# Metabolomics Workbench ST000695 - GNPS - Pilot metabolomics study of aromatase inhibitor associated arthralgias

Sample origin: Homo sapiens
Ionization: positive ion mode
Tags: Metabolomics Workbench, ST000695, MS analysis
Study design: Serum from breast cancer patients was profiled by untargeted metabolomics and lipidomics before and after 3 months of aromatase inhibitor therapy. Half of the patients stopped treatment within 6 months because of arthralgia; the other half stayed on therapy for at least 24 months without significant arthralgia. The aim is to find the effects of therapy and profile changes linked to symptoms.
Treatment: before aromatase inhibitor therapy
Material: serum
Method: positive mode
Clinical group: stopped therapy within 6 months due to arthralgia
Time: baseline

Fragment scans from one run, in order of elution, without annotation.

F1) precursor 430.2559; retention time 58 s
main peaks: m/z 133.065, 251.128, 279.121, 385.201, 413.199, 430.257
other peaks: m/z 119.086, 133.101, 151.078, 263.127, 333.300, 377.310

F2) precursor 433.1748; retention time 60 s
main peaks: m/z 119.085, 120.089, 135.079, 281.137, 282.142, 416.213
other peaks: m/z 133.064, 134.069, 136.084, 282.161, 398.206, 415.211

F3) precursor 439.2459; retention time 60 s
main peaks: m/z 119.085, 133.064, 261.110, 263.132, 305.171, 439.246
other peaks: m/z 67.056, 117.067, 129.057, 133.090, 133.104, 151.083, 214.956, 256.970, 261.132, 422.312

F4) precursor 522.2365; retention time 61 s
main peaks: m/z 337.022, 393.087, 449.147, 505.211, 522.239
other peaks: m/z 260.993

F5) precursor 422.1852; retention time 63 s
main peaks: m/z 175.009, 293.040, 349.100, 405.158, 422.180
other peaks: m/z 55.059, 83.049, 85.023, 195.036, 211.205, 293.018

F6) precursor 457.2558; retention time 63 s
main peaks: m/z 59.064, 161.132, 337.204, 457.256
other peaks: m/z 119.088, 121.100, 133.095, 135.077, 157.140, 230.247, 232.989, 355.201, 355.218, 397.231, 440.350

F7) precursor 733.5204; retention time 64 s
main peaks: m/z 716.508, 733.520
other peaks: m/z 59.051, 103.078, 115.111, 131.105, 159.141, 191.131, 217.184, 231.248, 261.200, 275.217, 435.161, 495.216, 716.784, 716.820

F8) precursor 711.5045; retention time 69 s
main peaks: m/z 416.214, 614.474, 711.508
other peaks: m/z 119.083, 133.085, 159.138, 177.111, 195.044, 279.093, 281.137, 295.123, 415.213, 432.238, 433.245, 437.191, 589.314, 649.264, 694.453

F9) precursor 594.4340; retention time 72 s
main peaks: m/z 532.275, 594.432
other peaks: m/z 59.051, 87.050, 89.060, 133.083, 173.161, 203.157, 205.086, 279.160, 299.250, 502.262, 534.223, 577.403, 585.915, 585.938

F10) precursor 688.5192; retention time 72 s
main peaks: m/z 173.155, 274.275, 494.327, 653.283, 688.521
other peaks: m/z 59.055, 115.115, 147.099, 217.177, 275.070, 653.316, 671.300, 671.492

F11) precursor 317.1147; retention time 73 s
main peaks: m/z 196.916, 256.965, 256.980, 264.235, 282.248, 300.258, 317.116
other peaks: m/z 59.061, 98.984, 214.945, 274.985

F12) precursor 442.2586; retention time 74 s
main peaks: m/z 119.084, 263.126, 397.201, 442.257
other peaks: m/z 107.084, 129.060, 133.067, 135.079, 199.115, 207.103, 425.320

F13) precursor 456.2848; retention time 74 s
main peaks: m/z 59.063, 156.138, 456.285
other peaks: m/z 60.063, 82.070, 98.096, 133.064, 217.197, 239.146, 385.314, 397.206, 398.239, 403.324, 421.319

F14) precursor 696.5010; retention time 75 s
main peaks: m/z 679.332, 696.499
other peaks: m/z 89.061, 159.141, 177.108, 191.128

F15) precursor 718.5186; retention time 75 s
main peaks: m/z 547.348, 701.496, 718.518
other peaks: m/z 89.061, 103.087, 133.088, 147.100, 321.243

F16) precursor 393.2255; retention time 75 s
main peaks: m/z 147.114, 149.024, 203.148, 332.952, 357.277

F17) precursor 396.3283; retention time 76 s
main peaks: m/z 133.085, 149.022, 239.148, 379.211, 379.307, 396.326
other peaks: m/z 57.071, 57.075, 71.083, 85.102, 89.060, 101.063, 133.093, 177.109, 229.210, 249.068, 261.155, 379.187

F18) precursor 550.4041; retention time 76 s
main peaks: m/z 119.086, 272.257, 533.230, 533.262, 533.288, 541.898, 550.410
other peaks: m/z 91.056, 100.108, 101.098, 119.046, 147.106, 353.180, 399.166

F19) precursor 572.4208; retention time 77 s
main peaks: m/z 119.084, 184.072, 212.241, 295.225, 519.391, 537.406, 563.900, 572.423
other peaks: m/z 58.070, 59.059, 115.106, 115.123, 124.999, 133.080

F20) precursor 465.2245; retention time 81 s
main peaks: m/z 405.166, 448.179, 465.226
other peaks: m/z 133.061, 161.035, 162.043, 195.041, 392.096, 392.139, 433.153

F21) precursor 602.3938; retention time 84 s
main peaks: m/z 184.073, 544.338
other peaks: m/z 104.107, 479.191, 526.330, 602.390

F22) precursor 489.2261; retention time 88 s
main peaks: m/z 59.063, 489.226
other peaks: m/z 105.072, 119.088, 133.062, 134.064, 135.083, 195.038, 237.077, 249.114, 250.118, 295.000, 387.157, 392.337, 416.216, 416.242, 418.370, 472.277

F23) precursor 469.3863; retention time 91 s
main peaks: m/z 291.229, 309.251, 349.172, 367.179, 367.358, 397.354, 415.359, 433.373, 451.387, 469.390
other peaks: m/z 85.029, 245.226, 263.240, 284.176, 379.351, 405.365, 434.340, 452.380

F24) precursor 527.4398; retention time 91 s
main peaks: m/z 59.063, 240.099, 328.205, 468.280, 527.441
other peaks: m/z 59.944, 104.105, 104.109, 219.175, 313.275, 327.203, 407.189

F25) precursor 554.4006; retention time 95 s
main peaks: m/z 184.074, 496.340
other peaks: m/z 478.329, 501.396, 519.402, 537.418

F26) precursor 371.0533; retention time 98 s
main peaks: m/z 116.966, 142.078, 143.079, 157.101, 158.104, 195.032, 232.988, 371.051
other peaks: m/z 59.063, 141.068, 293.004

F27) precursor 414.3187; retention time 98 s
main peaks: m/z 121.065, 133.089, 165.093, 247.210, 271.155, 291.237, 293.182, 294.178, 397.190, 397.291
other peaks: m/z 59.063, 133.065, 247.199, 263.130, 311.187, 312.194, 354.205, 397.209

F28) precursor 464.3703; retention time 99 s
main peaks: m/z 167.104, 205.158, 223.170, 277.218, 319.253, 341.020, 401.342, 411.330, 429.087, 429.327, 429.352, 446.384, 447.180, 447.352
other peaks: m/z 181.118, 187.139, 229.169, 447.388

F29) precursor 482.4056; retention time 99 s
main peaks: m/z 184.075, 283.171, 331.145, 465.392, 482.405
other peaks: m/z 119.083, 123.114, 133.082, 133.093, 223.154, 235.147, 235.163, 251.197, 464.317, 465.363

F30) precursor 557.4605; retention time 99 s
main peaks: m/z 89.061, 133.086, 177.111, 371.226, 372.230, 499.349, 522.425, 540.417
other peaks: m/z 90.066, 134.089, 178.116, 221.139, 222.140, 265.165, 327.202, 328.206, 504.412, 555.655

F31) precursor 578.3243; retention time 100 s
main peaks: m/z 104.108, 459.247, 480.291, 518.315, 520.341, 526.307, 578.330
other peaks: m/z 86.099, 184.071, 213.107, 225.000, 266.061, 313.275, 462.277, 519.244, 576.503

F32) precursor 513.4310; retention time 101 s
main peaks: m/z 89.060, 133.085, 134.090, 177.113, 178.117, 327.201, 328.206, 496.392
other peaks: m/z 90.064, 221.141, 222.144, 239.152, 240.161, 283.172, 284.186, 495.401, 511.770, 511.815

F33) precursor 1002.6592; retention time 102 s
main peaks: m/z 991.671, 1002.658
other peaks: m/z 104.109, 459.251, 478.331, 496.341, 510.355, 518.319, 518.351, 534.292, 568.337, 754.994, 991.730

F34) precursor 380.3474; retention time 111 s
main peaks: m/z 89.061, 133.086, 195.123, 363.312
other peaks: m/z 151.097, 177.112

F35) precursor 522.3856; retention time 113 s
main peaks: m/z 104.108, 184.074, 504.345
other peaks: m/z 86.098, 125.000, 258.110, 339.290, 445.271, 520.684

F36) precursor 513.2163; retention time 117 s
main peaks: m/z 195.036, 457.150, 513.216
other peaks: m/z 184.071, 185.076, 232.981, 250.994, 319.193, 393.178, 478.391, 496.397

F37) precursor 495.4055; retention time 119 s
main peaks: m/z 217.015, 441.360, 459.396, 477.385, 495.405
other peaks: m/z 59.062, 184.070, 197.170, 300.289, 301.276, 301.298, 345.283, 423.364, 431.389, 435.168, 441.381, 442.342, 477.414

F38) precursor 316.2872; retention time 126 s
main peaks: m/z 87.044, 256.263, 316.285
other peaks: m/z 57.075, 83.087, 88.077, 123.120, 256.959, 256.976, 274.266, 281.259, 299.221

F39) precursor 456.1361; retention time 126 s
main peaks: m/z 399.079, 415.101, 415.117, 433.117, 456.137
other peaks: m/z 133.089, 177.122, 196.940, 299.026, 340.208, 349.225, 369.055, 369.083, 417.080, 443.111, 447.334

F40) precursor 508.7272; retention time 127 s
main peaks: m/z 104.108, 184.074, 321.028, 378.091, 379.099, 435.144, 435.161, 491.218, 491.241
other peaks: m/z 124.998

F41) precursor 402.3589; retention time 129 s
main peaks: m/z 283.263, 402.360

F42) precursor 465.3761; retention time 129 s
main peaks: m/z 119.088, 175.016, 195.045, 213.050, 259.017, 283.169, 344.017, 448.232

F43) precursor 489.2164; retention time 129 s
main peaks: m/z 147.021, 321.028, 377.090, 433.153, 489.212
other peaks: m/z 175.018, 241.064, 347.079, 375.883

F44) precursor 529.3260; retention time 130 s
main peaks: m/z 104.105, 184.072, 329.209, 463.220, 473.126, 529.333
other peaks: m/z 104.114, 133.088, 134.092, 177.119, 328.199, 330.216

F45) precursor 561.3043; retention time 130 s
main peaks: m/z 59.062, 561.310
other peaks: m/z 119.086

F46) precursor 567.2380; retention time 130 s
main peaks: m/z 59.064, 567.238

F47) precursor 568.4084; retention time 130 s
main peaks: m/z 184.074, 510.352, 568.416
other peaks: m/z 104.110, 492.335, 533.227, 533.426, 533.464

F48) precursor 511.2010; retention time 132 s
main peaks: m/z 104.108, 184.073, 185.076, 455.135, 493.347, 511.198
other peaks: m/z 60.084, 86.098, 105.113, 125.001, 258.114, 327.292, 328.296, 473.152, 492.339

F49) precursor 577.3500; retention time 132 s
main peaks: m/z 119.086, 120.090, 398.207, 532.277
other peaks: m/z 133.065, 134.068, 263.129, 264.132, 307.119, 308.124, 397.200, 411.180, 412.182, 531.279

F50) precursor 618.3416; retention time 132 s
main peaks: m/z 531.271, 618.342
other peaks: m/z 88.077, 117.074, 119.086, 133.067, 195.038, 235.148, 237.152, 263.129, 397.203, 411.179, 411.196, 474.269, 512.208, 533.327, 533.344

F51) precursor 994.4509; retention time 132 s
main peaks: m/z 377.092, 433.154, 489.216, 506.241, 865.292, 994.447
other peaks: m/z 321.034, 921.342, 977.412

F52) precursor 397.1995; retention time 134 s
main peaks: m/z 119.085, 263.121, 296.198, 315.163, 356.211, 380.216, 397.199
other peaks: m/z 133.067, 135.079, 149.026, 150.028, 277.025, 295.042, 313.199, 314.212, 337.228, 352.323, 355.207

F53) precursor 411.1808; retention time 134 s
main peaks: m/z 133.066, 149.025, 150.027, 217.017, 310.169, 328.180, 394.222, 411.184
other peaks: m/z 100.116, 105.084, 115.078, 215.109, 232.986, 243.101, 296.178, 304.696, 327.080, 351.194

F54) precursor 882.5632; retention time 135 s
main peaks: m/z 195.123, 377.326, 394.353, 882.556
other peaks: m/z 531.275, 532.280, 550.312

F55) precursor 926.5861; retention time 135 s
main peaks: m/z 239.149, 378.331, 394.356, 395.354, 421.354, 438.380
other peaks: m/z 133.086, 195.125, 196.125, 377.323, 396.348, 531.271, 548.296

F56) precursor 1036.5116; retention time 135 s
main peaks: m/z 531.273, 548.298, 1036.504
other peaks: m/z 119.085, 307.116, 397.202, 411.178

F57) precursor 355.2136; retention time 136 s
main peaks: m/z 295.196, 313.208
other peaks: m/z 331.212, 355.217

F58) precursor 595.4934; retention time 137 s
main peaks: m/z 279.215, 391.358, 401.193, 559.464, 560.470, 577.479, 578.489, 595.489
other peaks: m/z 279.235, 281.246, 297.227, 416.360, 429.378, 449.365, 475.311, 488.080, 498.072, 535.454

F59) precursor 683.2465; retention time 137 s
main peaks: m/z 195.036, 427.004, 427.029, 683.245
other peaks: m/z 116.968, 134.977, 324.912, 342.921, 445.027, 489.361, 665.240

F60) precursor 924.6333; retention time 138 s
main peaks: m/z 195.123, 377.327, 394.353
other peaks: m/z 133.083, 393.129, 531.277, 847.613, 865.620

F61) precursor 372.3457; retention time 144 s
main peaks: m/z 245.224, 263.235, 283.262, 337.274, 355.285, 372.347
other peaks: m/z 59.063, 81.073, 121.103, 123.116, 163.145, 195.029, 196.039, 291.309, 337.305, 355.108, 355.240

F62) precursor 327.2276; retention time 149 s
main peaks: m/z 215.025, 327.225
other peaks: m/z 102.089, 121.030, 152.067, 153.069, 187.036, 202.077, 251.050

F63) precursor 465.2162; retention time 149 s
main peaks: m/z 220.124, 223.150, 235.148, 237.164, 281.108, 331.147
other peaks: m/z 119.085, 131.087, 143.084, 167.062, 195.034, 197.073, 222.144, 251.152, 299.115, 313.140, 361.207, 448.099

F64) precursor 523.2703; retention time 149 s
main peaks: m/z 59.063, 184.073, 331.130, 403.216, 421.202, 505.350, 505.425
other peaks: m/z 99.042, 185.077, 211.088, 220.121, 331.159

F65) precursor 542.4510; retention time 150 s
main peaks: m/z 328.205, 329.208, 542.454
other peaks: m/z 89.061, 133.087, 134.089, 135.090, 177.113, 178.115, 284.181, 285.182, 327.201, 438.196, 471.425, 483.245, 489.434, 507.444, 525.434

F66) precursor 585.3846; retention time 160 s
main peaks: m/z 195.036, 219.176, 220.178, 221.182, 585.390
other peaks: m/z 116.969, 164.118, 203.142, 371.225, 371.245, 372.237, 512.302, 512.326, 550.452, 568.350, 568.439, 568.466

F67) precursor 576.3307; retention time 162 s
main peaks: m/z 119.087, 263.127, 397.203, 531.273, 576.327
other peaks: m/z 133.067, 235.150, 307.116, 411.180

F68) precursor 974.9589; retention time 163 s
main peaks: m/z 581.243, 637.302, 638.307, 639.309, 640.308, 654.329, 659.285, 974.958
other peaks: m/z 525.176, 582.244, 583.246, 641.309, 655.335, 656.331, 657.344, 966.437

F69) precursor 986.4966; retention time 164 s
main peaks: m/z 581.242, 637.306, 654.331, 682.365, 986.500
other peaks: m/z 638.292, 659.274, 659.298, 660.292, 675.258, 676.256, 676.285, 677.279

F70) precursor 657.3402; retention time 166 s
main peaks: m/z 583.248, 584.249, 637.304, 638.307, 640.313, 657.335
other peaks: m/z 527.184, 528.186, 581.240, 582.245, 639.309

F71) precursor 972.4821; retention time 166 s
main peaks: m/z 581.242, 637.304, 654.330, 972.480
other peaks: m/z 525.183

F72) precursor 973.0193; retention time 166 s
main peaks: m/z 581.241, 637.305, 638.309, 654.329
other peaks: m/z 525.177, 582.247, 655.334

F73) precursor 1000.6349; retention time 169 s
main peaks: m/z 151.096, 347.315, 364.341, 1000.639
other peaks: m/z 637.308, 654.331

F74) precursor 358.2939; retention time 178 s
main peaks: m/z 87.044, 256.964, 298.277, 341.092, 358.294
other peaks: m/z 98.976, 152.062, 165.070, 215.024, 229.042, 233.039, 247.055, 272.262, 274.971, 313.247, 340.220, 341.267, 341.310
